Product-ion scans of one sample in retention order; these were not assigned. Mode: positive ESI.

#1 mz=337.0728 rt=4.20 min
intense [> 30 %] at m/z 337.0749.
moderate [10–30 %] at m/z 84.9579 114.9468 114.9677 119.0814 154.8809 187.0148 188.9729 189.0506 193.1239 211.1484 227.1196 252.9594 266.9850 276.1449 286.1124 287.0455 298.9020 331.1189 335.2133.
faint [≤ 10 %] at m/z 174.8767 180.0626 182.0450 217.1891 230.9555 249.0970 270.0015 300.0113.

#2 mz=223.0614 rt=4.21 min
intense [> 30 %] at m/z 207.0315 223.0629.
moderate [10–30 %] at m/z 101.9453 138.9860 139.0627 151.0247 151.9375 154.9845 179.0312 186.0315 195.0299 196.9702 208.0285 208.9925 209.0122 211.1444.
faint [≤ 10 %] at m/z 133.0092 170.0329 176.9732 177.0042 182.9815 183.9976 189.0152 194.9951 207.1765 210.0087 212.0408 215.0223.

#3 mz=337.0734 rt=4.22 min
intense [> 30 %] at m/z 337.0740.
moderate [10–30 %] at m/z 154.8840 178.9010 219.0154 247.0531 269.1079 305.1070 313.0319 321.2426 321.3130 333.0134 335.2112.
faint [≤ 10 %] at m/z 76.0341 84.9582 159.0031 167.0787 211.1431 261.8429 271.0935 288.1104 295.0999 297.0825 312.1343 332.1220.

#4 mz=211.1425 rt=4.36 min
intense [> 30 %] at m/z 211.1404.
moderate [10–30 %] at m/z 86.0918.
faint [≤ 10 %] at m/z 88.9484 98.0616 100.0726 138.1192 154.0668 155.0616 180.0745 182.9960 209.1251.

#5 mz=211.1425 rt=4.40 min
intense [> 30 %] at m/z 211.1410.
moderate [10–30 %] at m/z 86.0945 183.1424.
faint [≤ 10 %] at m/z 84.9585 98.0599 132.9452 154.0730 158.0135 164.1019 164.9834 165.1444 165.1665 165.9991 167.1532 169.0530 178.9377 185.0167 189.0827 189.9983 194.9858.

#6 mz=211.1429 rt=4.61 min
intense [> 30 %] at m/z 211.1412.
moderate [10–30 %] at m/z 86.0950 154.0699.
faint [≤ 10 %] at m/z 84.9574 98.0612 98.9822 101.0035 125.9819 149.0109 155.0749 157.0165 165.1493 170.0665 172.0294 172.9669 183.1492 185.1497 186.9598 189.0213 192.0338 193.1253.

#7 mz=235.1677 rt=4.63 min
intense [> 30 %] at m/z 235.1663.
moderate [10–30 %] at m/z 124.9877 135.0800 166.9279 176.9747 179.1044 191.1088 202.0188 211.9584.
faint [≤ 10 %] at m/z 123.0415 142.0503 180.1074 202.1307 207.0541 210.8578.

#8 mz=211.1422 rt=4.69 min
intense [> 30 %] at m/z 211.1410.
moderate [10–30 %] at m/z 86.0942.
faint [≤ 10 %] at m/z 98.0592 99.9849 110.9867 113.0427 114.0901 131.9254 138.1218 139.1228 154.0689 155.0824 178.0323 189.0417 193.1278 194.1060 194.1586.

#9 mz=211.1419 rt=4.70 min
intense [> 30 %] at m/z 211.1398.
moderate [10–30 %] at m/z 86.0949 98.0592.
faint [≤ 10 %] at m/z 105.0710 131.0011 139.9969 150.0927 155.0776 155.1540 168.0105 184.9406 186.9838 190.0068 208.0803.

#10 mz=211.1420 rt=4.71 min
intense [> 30 %] at m/z 86.0954 211.1428.
moderate [10–30 %] at m/z 98.0583 183.1447.
faint [≤ 10 %] at m/z 84.9579 97.9370 136.0932 140.1447 143.9973 149.0089 152.0010 153.1573 154.0731 169.0741 182.1098 185.1615.

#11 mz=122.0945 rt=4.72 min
intense [> 30 %] at m/z 105.0694 122.0970.
moderate [10–30 %] at m/z 88.0206 98.9849 106.0724 113.9553.
faint [≤ 10 %] at m/z 84.9577 98.9392 106.8793 110.0035.

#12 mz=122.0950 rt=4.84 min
intense [> 30 %] at m/z 105.0686.
moderate [10–30 %] at m/z 77.0403 86.5165 122.0938.

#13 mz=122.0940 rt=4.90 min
intense [> 30 %] at m/z 105.0685.
moderate [10–30 %] at m/z 103.0518 122.0925.
faint [≤ 10 %] at m/z 81.0623 86.9751 96.9939 98.0181 98.9513 106.0694 113.9654 117.9549.

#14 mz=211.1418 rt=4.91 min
intense [> 30 %] at m/z 211.1401.
moderate [10–30 %] at m/z 86.0948 114.0875 138.1252.
faint [≤ 10 %] at m/z 84.9583 98.0541 98.9769 99.9816 105.0318 126.0748 147.9462 167.1191 183.1493 184.1511 189.0731.

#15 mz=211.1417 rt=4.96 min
intense [> 30 %] at m/z 211.1434.
moderate [10–30 %] at m/z 86.0952 98.0577 154.0690.
faint [≤ 10 %] at m/z 114.0879 125.0723 125.9857 149.9386 155.0669 163.9527 166.1159 168.9168 168.9716 180.0770 183.1396 189.0943.

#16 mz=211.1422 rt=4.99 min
intense [> 30 %] at m/z 211.1414.
moderate [10–30 %] at m/z 183.1493.
faint [≤ 10 %] at m/z 83.0030 88.9533 114.9590 125.0105 130.9996 138.1246 149.0025 163.9638 164.0676 170.9957 185.1797 197.8043.

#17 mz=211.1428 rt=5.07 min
intense [> 30 %] at m/z 211.1416.
moderate [10–30 %] at m/z 98.0558 114.0876.
faint [≤ 10 %] at m/z 86.0938 98.9731 127.0838 131.9276 138.1160 151.0265 154.0834 163.9597 168.0336 168.1357 183.1488 194.1050.

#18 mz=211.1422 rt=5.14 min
intense [> 30 %] at m/z 211.1410.
moderate [10–30 %] at m/z 84.9567 86.0936 87.1021 130.9979 168.1321.
faint [≤ 10 %] at m/z 98.0644 123.0417 131.9283 138.1169 138.1370 144.9918 151.9760 155.0626 155.1550 166.9794 166.9976 177.1617 183.1498 185.1608.

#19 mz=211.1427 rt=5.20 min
intense [> 30 %] at m/z 211.1412.
moderate [10–30 %] at m/z 86.0940 194.1157.
faint [≤ 10 %] at m/z 87.0975 97.0837 127.0874 130.9996 138.1264 151.0402 154.0766 164.0714 167.0856 178.0204 183.1470 185.1608 197.0469.

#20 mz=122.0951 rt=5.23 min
intense [> 30 %] at m/z 105.0688.
faint [≤ 10 %] at m/z 79.0521 111.9673.

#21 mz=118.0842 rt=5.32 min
intense [> 30 %] at m/z 118.0870.
moderate [10–30 %] at m/z 94.9349 104.9346.
faint [≤ 10 %] at m/z 76.9306 99.9764.

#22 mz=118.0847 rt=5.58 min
intense [> 30 %] at m/z 118.0866.
moderate [10–30 %] at m/z 97.0267.
faint [≤ 10 %] at m/z 94.9416 99.0451.

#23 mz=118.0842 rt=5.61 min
intense [> 30 %] at m/z 118.0854.
faint [≤ 10 %] at m/z 76.9337.

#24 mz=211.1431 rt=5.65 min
intense [> 30 %] at m/z 211.1400.
moderate [10–30 %] at m/z 86.0962 138.1290.
faint [≤ 10 %] at m/z 97.9926 98.0592 114.0902 147.9390 153.0606 154.0700 178.9073 183.1488 185.0033 189.9968 193.9717 201.2306 204.9916.

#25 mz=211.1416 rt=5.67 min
intense [> 30 %] at m/z 211.1423.
moderate [10–30 %] at m/z 86.0940 155.1595.
faint [≤ 10 %] at m/z 84.9573 97.0131 98.0596 113.0700 114.0843 120.8817 130.0579 133.9731 138.1256 154.0743 155.0002 155.0354 166.1090 169.1042 183.1461 201.0012 201.0901 209.0913.

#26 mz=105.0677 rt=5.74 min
intense [> 30 %] at m/z 105.0682.
moderate [10–30 %] at m/z 104.1083.
faint [≤ 10 %] at m/z 104.0672.

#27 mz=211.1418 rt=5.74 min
intense [> 30 %] at m/z 211.1406.
moderate [10–30 %] at m/z 99.9861 140.1418 154.0736 165.1137 183.1362 184.1547 185.0891.
faint [≤ 10 %] at m/z 74.9314 86.0954 111.0830 114.0898 115.0905 125.9883 138.1280 175.8916 175.9865.

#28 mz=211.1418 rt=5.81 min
intense [> 30 %] at m/z 86.0955 211.1405.
moderate [10–30 %] at m/z 98.0576 125.9878 180.0586 187.9897.
faint [≤ 10 %] at m/z 114.9661 123.1157 130.9882 154.0725 182.0779 183.1308.

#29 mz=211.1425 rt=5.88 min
intense [> 30 %] at m/z 211.1402.
moderate [10–30 %] at m/z 86.0962 114.0836 140.1476 154.0713 178.0407 185.1218 190.9894.
faint [≤ 10 %] at m/z 98.0586 145.0055 160.9881 170.9924 183.0742 188.0233.

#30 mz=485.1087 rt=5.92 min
intense [> 30 %] at m/z 485.1095.
faint [≤ 10 %] at m/z 84.9676 128.9512 145.0491 151.0472 166.0650 169.0473 207.0204 208.8912 209.0238 223.0514 225.0722 231.0061 233.1301 283.0367 289.7793 299.0744 316.9615 319.2478 329.1048 347.9355 363.1326 373.0987 374.3635 412.7740 442.9914 448.0030 449.9988.

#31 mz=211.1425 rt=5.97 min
intense [> 30 %] at m/z 211.1413.
moderate [10–30 %] at m/z 86.0963 98.0552 183.1521.
faint [≤ 10 %] at m/z 85.0626 107.0814 114.0895 151.9365 154.0673 155.0724 156.1613.

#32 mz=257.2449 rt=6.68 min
intense [> 30 %] at m/z 257.2451.
moderate [10–30 %] at m/z 83.0438 85.1015 89.0593 233.8908.
faint [≤ 10 %] at m/z 87.0424 90.0754 97.1007 104.0796 131.1064 149.1171 167.1456 177.1615 181.1570 183.0446 197.1248 212.8799 213.1190 215.8604 219.2019 221.1395 229.2156 234.9069 234.9739 235.8949.

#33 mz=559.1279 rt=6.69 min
intense [> 30 %] at m/z 559.1292.
faint [≤ 10 %] at m/z 207.0345 208.0307 211.0058 225.0389 227.0505 233.1331 233.1862 249.1191 252.9872 267.9798 282.0531 283.0453 283.0755 285.0352 285.1424 286.9969 298.9120 335.1484 357.0726 358.0647 372.1045 374.1002 375.0985 417.0176 464.7992 483.0184 552.1448.

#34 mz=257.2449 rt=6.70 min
intense [> 30 %] at m/z 257.2475.
moderate [10–30 %] at m/z 77.0023 85.0956 87.0367 89.0552 95.0844 97.0606 103.0731 109.1001 116.9845 123.1135 127.1096 131.0963 145.1158 159.1368 167.1763 197.1264 219.2141 234.8401 234.8905 251.9115 255.2299.
faint [≤ 10 %] at m/z 97.1002 111.0779 113.0246 132.9532 133.9802 181.1626.

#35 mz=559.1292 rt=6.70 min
intense [> 30 %] at m/z 559.1290.
faint [≤ 10 %] at m/z 184.8870 192.9959 212.9087 223.0608 224.0615 225.0407 227.0387 233.1283 241.0246 268.9944 281.0518 282.0491 283.0428 301.2091 355.0653 356.0544 357.0678 363.9672 364.0340 372.0864 373.0774 374.1190 389.0048 412.8436 460.9060 482.1234 504.9603.

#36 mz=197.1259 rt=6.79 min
intense [> 30 %] at m/z 197.1257.
moderate [10–30 %] at m/z 109.0773 166.9526.
faint [≤ 10 %] at m/z 100.9395 105.0686 117.9361 136.9590 152.1063 161.0224 169.1317 170.1387.

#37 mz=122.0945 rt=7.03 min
intense [> 30 %] at m/z 105.0672 122.0958.
moderate [10–30 %] at m/z 106.0750.
faint [≤ 10 %] at m/z 77.0354.

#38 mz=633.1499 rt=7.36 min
intense [> 30 %] at m/z 633.1497.
faint [≤ 10 %] at m/z 166.9781 196.9725 207.0302 207.1755 208.0297 225.0404 226.0385 227.0244 272.0453 284.0314 301.0665 324.9896 347.7806 355.0656 356.0793 357.0676 371.0916 373.0975 374.0799 374.1027 382.7421 404.2095 431.0887 446.6969 592.9247 631.0997 631.4285.

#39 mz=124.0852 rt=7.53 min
intense [> 30 %] at m/z 124.0854.
moderate [10–30 %] at m/z 115.9633.
faint [≤ 10 %] at m/z 108.0403.

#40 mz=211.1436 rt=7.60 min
intense [> 30 %] at m/z 211.1405.
moderate [10–30 %] at m/z 86.0967.
faint [≤ 10 %] at m/z 114.0883 121.0984 126.0753 130.0008 138.1247 150.0902 154.0692 183.1419 209.1696.

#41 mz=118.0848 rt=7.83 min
intense [> 30 %] at m/z 118.0853.
moderate [10–30 %] at m/z 103.9345.
faint [≤ 10 %] at m/z 75.9353 76.9211 94.9395 104.9339.

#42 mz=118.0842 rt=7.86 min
intense [> 30 %] at m/z 118.0847.
moderate [10–30 %] at m/z 74.9354.
faint [≤ 10 %] at m/z 94.9418.

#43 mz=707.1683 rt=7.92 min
intense [> 30 %] at m/z 707.1696.
faint [≤ 10 %] at m/z 82.9479 164.9199 185.8743 190.0436 190.8967 203.0808 204.0559 207.0245 223.0613 224.0600 225.0528 266.9962 281.0501 283.0900 286.0086 289.0014 298.0913 299.0610 299.0815 356.0634 357.0643 361.0197 371.0965 372.0899 426.9160 447.1203 563.5049.

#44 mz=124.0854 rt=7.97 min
intense [> 30 %] at m/z 124.0863.
moderate [10–30 %] at m/z 115.9606.
faint [≤ 10 %] at m/z 95.0477 102.9457 116.9727.

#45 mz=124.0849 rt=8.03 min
intense [> 30 %] at m/z 124.0862.
moderate [10–30 %] at m/z 82.0655 83.0589.
faint [≤ 10 %] at m/z 106.0723 115.9611 116.9719.

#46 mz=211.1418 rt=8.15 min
intense [> 30 %] at m/z 211.1430.
moderate [10–30 %] at m/z 86.0962 98.0584 135.1139.
faint [≤ 10 %] at m/z 114.0493 114.9782 139.1224 140.0628 151.1432 152.0671 153.9606 154.0699 155.0768.

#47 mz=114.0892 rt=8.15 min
intense [> 30 %] at m/z 114.0901.
moderate [10–30 %] at m/z 100.0088.
faint [≤ 10 %] at m/z 110.5133.

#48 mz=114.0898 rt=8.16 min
intense [> 30 %] at m/z 114.0894.
faint [≤ 10 %] at m/z 74.9350 89.9990 92.9436 96.0759 100.0055.

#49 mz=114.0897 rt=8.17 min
intense [> 30 %] at m/z 114.0905.
moderate [10–30 %] at m/z 90.9989.
faint [≤ 10 %] at m/z 74.9359.

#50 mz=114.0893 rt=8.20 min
intense [> 30 %] at m/z 114.0908.
moderate [10–30 %] at m/z 99.0072 100.0036.
faint [≤ 10 %] at m/z 96.0508 111.0062.

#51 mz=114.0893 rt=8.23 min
intense [> 30 %] at m/z 114.0898.
moderate [10–30 %] at m/z 99.0068 111.5124.
faint [≤ 10 %] at m/z 85.9409 92.5029.

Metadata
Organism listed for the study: Homo sapiens
MS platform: maXis
Material: culture supernatant
Strain: Veillonella sp. 3 1 44
Setting: anaerobic
Medium: reinforced clostridial medium
Extract: SPE, 100% methanol elution
Method: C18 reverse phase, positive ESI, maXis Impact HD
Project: HMP cultures full set
